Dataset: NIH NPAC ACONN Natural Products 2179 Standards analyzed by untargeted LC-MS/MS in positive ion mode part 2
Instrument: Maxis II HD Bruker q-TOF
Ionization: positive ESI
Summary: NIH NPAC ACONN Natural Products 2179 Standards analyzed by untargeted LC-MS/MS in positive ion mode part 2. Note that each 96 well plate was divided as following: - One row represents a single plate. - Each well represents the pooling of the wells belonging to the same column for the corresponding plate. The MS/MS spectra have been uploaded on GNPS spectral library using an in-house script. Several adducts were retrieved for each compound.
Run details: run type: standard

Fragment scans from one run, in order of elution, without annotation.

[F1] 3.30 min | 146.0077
abundant (over 50%): 86.994, 134.919 | less abundant (10 to 50%): 70.956, 71.007, 71.926, 71.957, 72.936, 76.966, 78.044, 86.001, 90.947, 95.008, 99.006, 102.951, 106.980, 110.964, 116.009, 116.908, 121.913, 123.993, 124.940 | low abundance (up to 10%): 104.008, 125.979

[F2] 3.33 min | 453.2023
abundant (over 50%): 176.990, 195.001, 255.004 | less abundant (10 to 50%): 79.022, 98.975, 107.085, 116.986, 125.010, 134.997, 135.119, 137.132, 146.999, 152.990, 206.999, 213.009, 228.170, 229.196, 237.010, 241.197, 242.198, 261.186, 267.006, 273.184, 287.207, 336.183, 377.322, 379.336, 425.343

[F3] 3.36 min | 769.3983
abundant (over 50%): 129.054, 137.134, 195.001, 241.196, 255.007, 287.201, 425.342, 525.284, 647.391 | less abundant (10 to 50%): 85.027, 123.118, 176.991, 185.015, 201.160, 215.183, 273.184, 281.042, 392.198, 401.216, 499.317, 517.326, 518.327, 526.302, 535.345, 577.332, 647.891, 648.402, 705.389

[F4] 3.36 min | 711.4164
abundant (over 50%): 79.021, 129.055 | less abundant (10 to 50%): 83.048, 85.027, 111.044, 189.167, 207.071, 423.337, 469.330, 470.334 | low abundance (up to 10%): 71.047, 133.103, 136.973, 149.135, 161.133, 172.999, 176.987, 196.998, 206.052, 273.184, 366.277, 377.323, 424.329, 425.342, 451.308, 515.310, 551.890, 615.399

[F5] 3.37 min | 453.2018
abundant (over 50%): 176.990, 195.001, 255.004 | less abundant (10 to 50%): 98.975, 110.975, 116.006, 116.984, 119.085, 121.103, 125.008, 134.998, 143.083, 149.012, 171.119, 191.011, 196.004, 201.159, 207.001, 209.015, 213.010, 229.196, 241.194, 255.212, 261.185, 263.150, 287.200, 378.328, 379.337

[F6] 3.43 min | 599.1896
abundant (over 50%): 151.039 | less abundant (10 to 50%): 201.092, 219.101, 237.114, 293.068, 311.083, 425.098, 443.104 | low abundance (up to 10%): 138.094, 145.102, 152.043, 173.097, 174.101, 232.025, 263.060, 265.089, 274.094, 275.061, 291.051, 357.097, 399.120, 407.070, 417.113, 424.057, 426.088, 493.161, 581.184, 593.133

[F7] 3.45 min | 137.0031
abundant (over 50%): 86.992, 95.009, 95.997, 104.013 | less abundant (10 to 50%): 76.997, 86.004, 116.006, 118.000, 125.011 | low abundance (up to 10%): 74.013, 76.935, 77.987, 79.021, 87.997, 95.112, 95.888, 97.004, 100.984, 102.950, 104.998, 107.990, 109.986, 112.990, 116.995, 120.964

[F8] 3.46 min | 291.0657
abundant (over 50%): 151.039, 156.047, 222.057 | less abundant (10 to 50%): 100.073, 119.086, 131.018, 136.990, 145.993, 152.945, 152.992, 159.082, 170.956, 170.999, 173.091, 176.044, 186.047, 197.015, 198.023, 199.027, 200.064, 202.993, 208.039, 208.060, 222.188, 243.011, 251.065, 266.059, 275.062

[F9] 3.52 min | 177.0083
abundant (over 50%): 95.009 | less abundant (10 to 50%): 86.005, 86.996, 96.005, 104.014, 105.014, 116.007, 117.004, 125.010 | low abundance (up to 10%): 76.998, 77.993, 87.993, 97.005, 99.988, 106.011, 106.998, 108.995, 118.002, 118.998, 126.010, 138.002, 146.010, 147.007

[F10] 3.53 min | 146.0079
abundant (over 50%): 95.009 | less abundant (10 to 50%): 70.951, 77.989, 86.002, 86.994, 90.946, 104.016, 116.910, 117.972, 118.905, 122.990, 125.014, 134.919, 136.914 | low abundance (up to 10%): 88.974, 91.942, 95.996, 116.007, 118.926, 119.921, 136.932, 138.930

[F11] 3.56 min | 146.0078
abundant (over 50%): 95.011 | less abundant (10 to 50%): 77.990, 86.002, 86.032, 86.991, 95.983, 95.999, 97.003, 99.003, 104.010, 108.015, 116.911, 118.991, 125.932, 125.961, 134.919, 135.909, 135.925 | low abundance (up to 10%): 72.935, 108.958, 120.939, 136.920

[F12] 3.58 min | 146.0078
abundant (over 50%): 86.993, 95.008 | less abundant (10 to 50%): 70.958, 71.950, 72.932, 77.987, 85.998, 86.081, 88.915, 90.934, 90.947, 96.998, 100.982, 103.998, 104.012, 108.958, 116.004, 116.911, 116.979, 120.925, 126.032, 127.940, 134.914 | low abundance (up to 10%): 100.950, 133.913, 134.889

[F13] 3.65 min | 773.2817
abundant (over 50%): 151.039 | less abundant (10 to 50%): 152.042, 173.096, 191.107, 201.092, 219.101, 237.113, 419.188, 437.201 | low abundance (up to 10%): 145.102, 176.082, 177.090, 202.095, 217.121, 220.104, 221.107, 237.089, 238.115, 387.143, 409.204, 420.189, 438.201, 455.209, 456.212, 473.215, 587.231, 605.243, 623.248

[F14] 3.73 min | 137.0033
abundant (over 50%): 86.993, 95.009, 95.999, 104.014 | less abundant (10 to 50%): 76.998, 77.989, 86.005, 116.003 | low abundance (up to 10%): 74.009, 79.021, 80.011, 82.951, 87.074, 87.982, 88.018, 90.061, 97.001, 99.992, 101.997, 107.001, 107.976, 108.011, 120.961, 125.010

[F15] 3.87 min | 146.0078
abundant (over 50%): 95.007, 95.998 | less abundant (10 to 50%): 85.993, 87.907, 97.002, 100.944, 102.956, 104.011, 107.949, 121.926, 133.961 | low abundance (up to 10%): 113.104, 117.916, 120.925, 123.964

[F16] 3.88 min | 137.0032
abundant (over 50%): 95.009, 95.998 | less abundant (10 to 50%): 86.004, 86.993, 104.013, 105.005, 116.007 | low abundance (up to 10%): 71.010, 71.098, 87.925, 87.998, 88.989, 93.131, 95.035, 97.002, 99.004, 107.987, 108.005, 113.066, 118.949

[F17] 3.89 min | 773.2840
abundant (over 50%): 151.039, 219.102 | less abundant (10 to 50%): 173.096, 201.091, 202.095, 237.115, 419.190, 437.201 | low abundance (up to 10%): 131.083, 135.040, 145.100, 152.040, 158.070, 161.063, 167.110, 174.101, 175.075, 177.084, 191.108, 220.105, 245.119, 291.140, 335.175, 387.157, 438.197, 450.980, 455.216, 456.211

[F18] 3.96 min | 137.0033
abundant (over 50%): 86.992, 95.008, 95.997 | less abundant (10 to 50%): 76.997, 77.989, 86.005, 104.014, 116.004 | low abundance (up to 10%): 69.989, 78.015, 79.021, 81.995, 87.098, 87.997, 89.010, 89.948, 99.007, 102.952, 107.000, 109.001, 109.913, 116.125, 116.996, 118.000, 118.941, 120.963

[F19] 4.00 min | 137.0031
abundant (over 50%): 86.993, 95.009, 95.998, 104.014 | less abundant (10 to 50%): 77.986, 85.958, 86.003 | low abundance (up to 10%): 71.939, 105.007, 116.002, 125.012

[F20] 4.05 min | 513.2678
abundant (over 50%): 98.984, 337.274 | less abundant (10 to 50%): 79.021, 95.083, 123.117, 155.010, 161.135, 173.021, 245.224, 263.234, 264.241, 338.279 | low abundance (up to 10%): 78.997, 81.068, 91.056, 97.064, 107.085, 109.101, 111.078, 133.091, 135.117, 136.976, 153.130, 158.180, 159.115, 189.060, 336.045, 417.245

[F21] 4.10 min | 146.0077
abundant (over 50%): 95.009, 104.014 | less abundant (10 to 50%): 77.989, 79.884, 86.002, 86.923, 86.993, 87.987, 91.913, 94.991, 96.005, 96.982, 105.019, 112.992, 135.929, 136.914 | low abundance (up to 10%): 98.095

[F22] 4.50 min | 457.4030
abundant (over 50%): 240.233, 457.402 | less abundant (10 to 50%): 128.070 | low abundance (up to 10%): 85.101, 86.062, 109.101, 110.059, 129.075, 145.098, 146.080, 163.113, 183.176, 226.217, 228.195, 241.237, 275.238, 345.273

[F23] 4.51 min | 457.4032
abundant (over 50%): 240.233 | less abundant (10 to 50%): 128.071, 183.177, 241.238, 457.404 | low abundance (up to 10%): 83.087, 85.100, 86.060, 95.083, 109.101, 110.059, 116.071, 145.097, 146.081, 163.108, 226.215, 240.047, 240.198, 327.265, 345.276

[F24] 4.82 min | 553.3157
abundant (over 50%): 251.047, 307.110, 363.173, 419.235 | less abundant (10 to 50%): 364.172, 420.239, 475.301, 476.303 | low abundance (up to 10%): 73.029, 79.020, 147.115, 223.062, 225.038, 231.077, 252.055, 281.079, 285.010, 289.794, 299.061, 308.111, 336.226, 355.073, 371.087, 418.990, 419.192, 459.096, 467.288, 553.311

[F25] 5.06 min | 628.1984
abundant (over 50%): 223.065, 225.043, 285.010, 299.062, 355.071, 371.103 | less abundant (10 to 50%): 73.046, 91.057, 167.056, 226.044, 281.052, 283.033, 297.082, 300.063, 356.073, 357.072, 359.029, 372.104, 429.090, 445.122 | low abundance (up to 10%): 149.045, 224.065, 227.039, 266.999, 286.009, 301.063, 373.084, 430.092

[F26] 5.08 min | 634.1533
abundant (over 50%): 634.156 | low abundance (up to 10%): 75.044, 79.021, 82.948, 92.056, 139.077, 150.099, 214.005, 217.103, 225.049, 245.083, 274.230, 303.030, 307.025, 357.982, 359.072, 361.031, 364.035, 370.159, 371.900, 373.095, 404.310, 405.376, 429.163, 469.212, 538.447, 607.297, 619.892

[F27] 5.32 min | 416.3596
abundant (over 50%): 79.021 | less abundant (10 to 50%): 321.317, 338.344 | low abundance (up to 10%): 71.085, 77.037, 80.022, 81.067, 83.085, 86.060, 93.069, 95.084, 97.104, 100.074, 107.085, 111.116, 114.088, 139.112, 142.125, 156.142, 221.224, 240.236, 254.303, 255.222, 282.281, 303.302, 322.321, 339.345

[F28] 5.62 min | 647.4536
abundant (over 50%): 647.452 | less abundant (10 to 50%): 535.327 | low abundance (up to 10%): 103.041, 121.066, 226.997, 256.964, 283.110, 294.066, 299.325, 397.306, 405.138, 405.193, 421.115, 423.204, 424.201, 425.206, 437.343, 442.807, 474.206, 517.317, 532.025, 533.349, 536.330, 553.506, 577.378, 583.845, 587.563, 643.778

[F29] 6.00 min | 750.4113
abundant (over 50%): 709.381 | less abundant (10 to 50%): 693.350, 710.385, 711.384 | low abundance (up to 10%): 147.116, 331.146, 333.068, 387.212, 487.185, 653.325, 694.352, 695.358, 712.380

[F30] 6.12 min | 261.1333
abundant (over 50%): 261.131 | less abundant (10 to 50%): 107.048, 170.996, 194.011 | low abundance (up to 10%): 92.058, 92.953, 105.025, 115.964, 116.971, 123.043, 128.062, 135.002, 145.066, 146.068, 152.986, 154.082, 154.945, 157.063, 161.097, 163.063, 164.106, 165.093, 172.959, 202.026, 205.140, 228.063, 237.898, 242.008

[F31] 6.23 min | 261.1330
abundant (over 50%): 261.132 | less abundant (10 to 50%): 170.996, 189.091 | low abundance (up to 10%): 92.944, 102.944, 113.941, 121.067, 128.063, 133.976, 142.076, 147.080, 152.987, 154.932, 154.949, 158.957, 159.119, 161.090, 171.996, 175.116, 184.939, 194.013, 206.118, 209.902, 220.873, 228.897, 237.991, 246.146, 256.898

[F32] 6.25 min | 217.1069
abundant (over 50%): 217.104 | less abundant (10 to 50%): 80.951, 90.976 | low abundance (up to 10%): 142.969, 148.081, 197.905

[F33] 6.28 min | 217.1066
abundant (over 50%): 217.106 | low abundance (up to 10%): 130.920, 143.918

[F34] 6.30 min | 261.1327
abundant (over 50%): 261.134 | less abundant (10 to 50%): 154.947, 170.996 | low abundance (up to 10%): 79.019, 92.939, 105.047, 105.955, 107.041, 115.970, 118.089, 122.937, 131.083, 133.105, 135.056, 141.863, 143.928, 153.954, 155.953, 161.096, 166.962, 172.957, 189.089, 192.017, 195.943, 196.961, 219.137, 227.151, 243.188

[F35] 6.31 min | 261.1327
abundant (over 50%): 261.132 | less abundant (10 to 50%): 105.065, 180.993 | low abundance (up to 10%): 79.021, 91.056, 107.085, 120.047, 132.065, 143.086, 149.117, 151.974, 155.955, 159.086, 162.091, 168.092, 172.003, 172.992, 173.104, 176.004, 192.138, 192.880, 192.962, 194.010, 194.079, 210.879, 215.952, 233.904, 256.890

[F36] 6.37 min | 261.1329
abundant (over 50%): 261.133 | less abundant (10 to 50%): 172.002, 189.010 | low abundance (up to 10%): 79.021, 105.033, 110.056, 119.088, 131.038, 134.955, 138.950, 145.065, 147.063, 149.059, 154.930, 166.956, 170.955, 170.995, 172.991, 175.999, 185.005, 194.022, 198.961, 217.165, 228.058, 256.993, 258.852

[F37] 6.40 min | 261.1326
abundant (over 50%): 261.131 | less abundant (10 to 50%): 170.997 | low abundance (up to 10%): 95.946, 102.945, 105.025, 115.958, 116.973, 124.941, 126.930, 131.051, 131.088, 133.972, 140.924, 147.078, 154.944, 158.101, 161.088, 176.004, 180.952, 188.996, 204.005, 206.118, 214.976, 216.998, 220.168, 221.978, 233.902, 238.002

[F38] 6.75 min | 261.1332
abundant (over 50%): 261.132 | less abundant (10 to 50%): 147.078, 152.985, 170.998, 245.157 | low abundance (up to 10%): 74.937, 91.057, 95.085, 132.055, 136.081, 138.926, 149.065, 156.955, 172.145, 188.948, 189.000, 217.117, 220.137, 229.897, 233.907, 251.909

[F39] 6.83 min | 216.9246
abundant (over 50%): 80.946 | less abundant (10 to 50%): 201.092

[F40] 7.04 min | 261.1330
abundant (over 50%): 261.132 | less abundant (10 to 50%): 170.991 | low abundance (up to 10%): 92.946, 103.949, 116.959, 121.073, 123.113, 131.051, 131.085, 132.057, 133.084, 138.103, 145.066, 145.100, 147.076, 152.986, 165.092, 180.982, 184.942, 190.996, 192.876, 194.009, 200.964, 212.018, 220.176, 220.220, 228.898, 245.151

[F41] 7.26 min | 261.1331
abundant (over 50%): 261.130 | less abundant (10 to 50%): 170.991 | low abundance (up to 10%): 79.026, 92.946, 95.951, 110.062, 116.972, 120.927, 121.062, 122.918, 128.062, 135.004, 136.089, 140.934, 149.063, 154.944, 154.982, 159.084, 164.110, 189.094, 190.980, 210.883, 212.024, 216.075, 221.153, 228.893, 234.962, 238.003

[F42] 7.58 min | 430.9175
abundant (over 50%): 90.976, 158.966, 226.953 | low abundance (up to 10%): 120.988, 132.981, 135.079, 158.918, 159.964, 160.970, 176.002, 216.979, 227.030, 227.955, 229.001, 231.097, 235.021, 258.062, 269.247, 277.044, 295.093, 362.122, 384.968, 385.994, 413.009

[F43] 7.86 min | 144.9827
abundant (over 50%): 121.966 | less abundant (10 to 50%): 103.942, 105.949, 118.965, 131.961 | low abundance (up to 10%): 80.934, 88.995, 97.005, 108.957, 116.972, 117.998, 120.018, 120.941, 122.020, 122.966, 127.976, 140.030, 144.979

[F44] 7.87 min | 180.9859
abundant (over 50%): 72.937, 136.951, 152.954, 170.963 | less abundant (10 to 50%): 79.020, 79.036, 84.961, 88.951, 90.947, 93.957, 95.973, 96.972, 101.943, 102.908, 106.962, 116.947, 116.974, 120.924, 122.939, 126.973, 138.936, 139.960, 140.948, 153.956, 154.967, 156.950, 162.944, 162.974

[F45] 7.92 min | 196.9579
abundant (over 50%): 134.956, 152.966 | less abundant (10 to 50%): 79.017, 84.933, 90.947, 102.903, 109.007, 119.935, 124.914, 126.007, 126.964, 154.949, 154.967, 156.987, 166.942, 168.956, 169.955, 171.992, 172.960, 174.975 | low abundance (up to 10%): 136.929, 150.956, 153.961, 156.957, 159.934, 168.924, 173.987, 194.971

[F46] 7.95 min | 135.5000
abundant (over 50%): 95.009, 95.999 | less abundant (10 to 50%): 72.936, 77.989, 86.002, 86.993, 90.947, 100.944, 104.015, 108.957, 116.005 | low abundance (up to 10%): 72.910, 80.015, 85.002, 85.982, 87.093, 88.909, 88.967, 96.034, 99.008, 102.929, 105.980, 106.978, 108.008, 110.955, 112.958, 123.992, 124.940

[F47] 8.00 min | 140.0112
abundant (over 50%): 97.007 | less abundant (10 to 50%): 78.997, 79.021, 80.993, 81.009, 86.996, 88.991, 99.002, 113.021, 117.013, 124.962, 125.008, 127.949 | low abundance (up to 10%): 69.990, 75.999, 80.008, 98.975, 105.008, 107.945, 107.987, 108.988, 109.010, 109.977, 115.018, 117.944, 118.989, 120.994, 125.972

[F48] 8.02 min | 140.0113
abundant (over 50%): 97.007, 99.003 | less abundant (10 to 50%): 78.997, 80.986, 104.960, 110.010, 117.016, 124.965 | low abundance (up to 10%): 80.027, 95.026, 97.033, 99.991, 101.993, 108.940, 108.972, 108.995, 109.991, 110.998, 112.987, 122.093, 122.962, 122.987, 124.945, 125.001, 126.969, 127.989

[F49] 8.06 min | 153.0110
abundant (over 50%): 97.007 | less abundant (10 to 50%): 72.936, 78.997, 79.021, 90.946, 101.014, 104.995, 108.991, 140.979, 141.016 | low abundance (up to 10%): 87.907, 88.967, 88.992, 100.941, 104.958, 106.977, 108.955, 109.008, 110.019, 118.016, 122.970, 123.007, 132.014, 134.920, 138.950, 138.998, 141.988, 150.956

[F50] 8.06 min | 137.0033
abundant (over 50%): 86.993, 95.009, 95.999, 104.014 | less abundant (10 to 50%): 77.988, 86.004, 116.007 | low abundance (up to 10%): 74.980, 76.998, 78.994, 80.012, 87.927, 87.993, 90.943, 93.957, 98.998, 100.944, 104.999, 105.942, 125.011

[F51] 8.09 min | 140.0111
abundant (over 50%): 97.008 | less abundant (10 to 50%): 78.996, 99.004, 101.992, 124.964, 125.001 | low abundance (up to 10%): 78.957, 80.985, 80.999, 88.993, 96.967, 101.007, 103.980, 106.952, 109.974, 110.010, 118.996, 122.967, 122.987, 123.968, 125.973, 127.952
